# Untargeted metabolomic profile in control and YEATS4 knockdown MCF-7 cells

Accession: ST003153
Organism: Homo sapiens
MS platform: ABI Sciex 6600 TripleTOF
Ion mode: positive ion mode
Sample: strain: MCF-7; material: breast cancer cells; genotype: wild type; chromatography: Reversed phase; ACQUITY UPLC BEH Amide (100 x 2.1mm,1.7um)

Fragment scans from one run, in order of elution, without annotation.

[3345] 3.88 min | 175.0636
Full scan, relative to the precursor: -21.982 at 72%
42.0379:11,56.9663:11,57.9218:11,60.0578:11,70.0644:100,71.0122:11
72.0797:11,73.0326:11,78.0063:11,87.0982:11,88.0226:11,97.8582:11
98.0654:11,98.9791:11,113.9688:9,115.0606:11,116.0320:9,118.0648:9
122.1073:9,123.0050:9,126.9705:9,127.0846:9,128.1069:9,130.0661:22
132.0434:22,134.0762:11,139.9802:11,141.8437:11

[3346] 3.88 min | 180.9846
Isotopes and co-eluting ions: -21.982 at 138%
54.9875:7,71.9533:4,98.9777:100

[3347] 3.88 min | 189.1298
54.9875:3,56.9653:8,62.9809:2,71.9545:4,72.0845:2,84.0819:2
86.0990:6,97.0009:2,98.9777:100,106.9667:4,143.1220:2

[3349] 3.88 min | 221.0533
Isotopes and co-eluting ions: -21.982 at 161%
58.9941:25,62.9831:50,80.0514:25,81.0731:25,97.1020:25,98.9777:50
102.9684:50,104.0522:25,133.0806:21,133.9851:21,134.0974:21,136.1017:21
137.0494:25,137.9673:21,141.8152:21,142.1853:21,144.0701:21,144.8911:21
149.8505:21,149.9898:21,154.8758:21,157.1173:21,158.0841:100,163.0615:25
184.1998:25,189.1034:25,198.0800:25,204.0944:25

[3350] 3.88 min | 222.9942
54.9865:13,55.9894:6,59.0621:13,70.0656:6,72.0833:6,73.0302:6
80.9631:6,82.0492:6,83.0041:19,94.0492:6,96.9995:6,98.0654:6
98.9791:100,99.9828:38,102.9727:6,107.0568:6,111.0915:13,112.0535:6
121.0335:13,129.0551:6,136.0837:6,141.0447:13,146.1864:6,149.0241:25
163.0471:6,164.1220:6,179.1535:6,207.0403:13

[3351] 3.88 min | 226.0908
43.0204:7,45.0354:7,56.0335:7,57.0714:14,66.9116:7,71.0336:7
79.0599:7,82.0568:7,83.0016:7,84.0033:14,93.0474:14,95.0618:21
96.0895:7,97.0867:14,98.9791:14,102.0109:14,102.9727:35,107.0539:7
108.9585:7,110.0777:100,120.0567:7,125.0349:7,152.0814:7,156.0797:21
170.0915:14,180.0859:14,184.0891:7,184.9692:7

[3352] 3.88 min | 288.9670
46.0636:50,70.9720:50,82.9824:50,98.9749:100,100.0460:50,106.0341:50
110.0748:50,113.0554:50,128.9897:50,146.9180:50,154.9335:50,164.9314:50
167.9465:50,179.8822:43,181.0925:43,181.8100:43,182.7796:43,182.9468:43
186.1351:43,186.8970:50,188.9025:43,196.9582:50,198.9235:50,201.9278:50
215.2327:50,224.8089:50,225.1019:50,276.9418:50

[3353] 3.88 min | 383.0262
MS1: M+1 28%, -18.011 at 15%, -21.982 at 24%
61.0113:25,112.0549:25,169.0667:25,169.1982:25,171.0790:25,178.9580:25
204.9748:25,207.8925:25,220.9651:50,228.9876:25,250.9795:100,251.9311:21
252.0605:21,254.1219:25,255.9915:25,257.0269:25,262.9821:25,266.1940:25
268.9849:25,282.0331:25,292.9895:75,301.0158:50,310.9818:25,323.0042:75
324.3949:50,341.0097:25,341.9628:25,367.8384:25

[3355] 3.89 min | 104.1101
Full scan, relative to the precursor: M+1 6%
40.9570:5,42.0343:6,43.0195:5,44.0515:22,45.0345:53,45.9387:5
49.9112:5,51.9015:5,55.9883:5,57.0512:5,58.0663:100,59.0784:11
60.0807:89,66.0556:5,68.8977:5,78.0435:5,86.0964:11,89.9956:5
91.9378:5,98.9498:5,104.1110:39

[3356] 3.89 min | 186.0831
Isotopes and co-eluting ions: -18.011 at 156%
44.0002:11,45.0307:11,52.9465:11,58.0705:11,58.9812:11,60.0839:22
70.0692:11,72.0809:11,83.9994:11,84.9993:100,92.9295:11,103.0084:22
103.9748:11,104.1082:22,106.0675:11,113.0046:22,118.9828:9,119.1254:9
122.1027:9,123.0253:9,124.0531:11,125.0397:9,126.0853:11,126.8503:9
134.0698:9,135.0038:9,136.0788:9,140.0019:9

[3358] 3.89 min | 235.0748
40.0136:50,44.0142:50,47.0223:43,49.0335:43,49.9102:43,55.0011:50
57.0714:50,81.0365:100,81.9423:50,83.0003:50,84.9799:50,94.8989:50
96.9802:50,98.9792:100,101.0621:50,103.8631:50,104.0193:50,112.9240:100
130.0694:50,139.0291:100,143.0245:50,150.1069:50,155.0718:50,173.0812:50
174.0922:100,192.1693:50,195.0183:50,201.1059:50

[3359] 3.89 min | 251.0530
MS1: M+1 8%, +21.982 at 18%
56.9642:21,59.0578:11,61.0102:11,73.0783:11,82.9837:11,98.9778:100
104.0580:21,112.9957:21,118.9399:11,128.9897:32,131.0006:43,133.0595:11
137.0510:11,162.0277:9,164.1040:9,165.1625:9,167.1334:11,169.1873:9
178.9618:11,186.0239:11,191.0352:21,191.1848:11,196.9740:32,207.1577:11
220.8106:11,223.9816:76,224.9522:11,233.1427:11
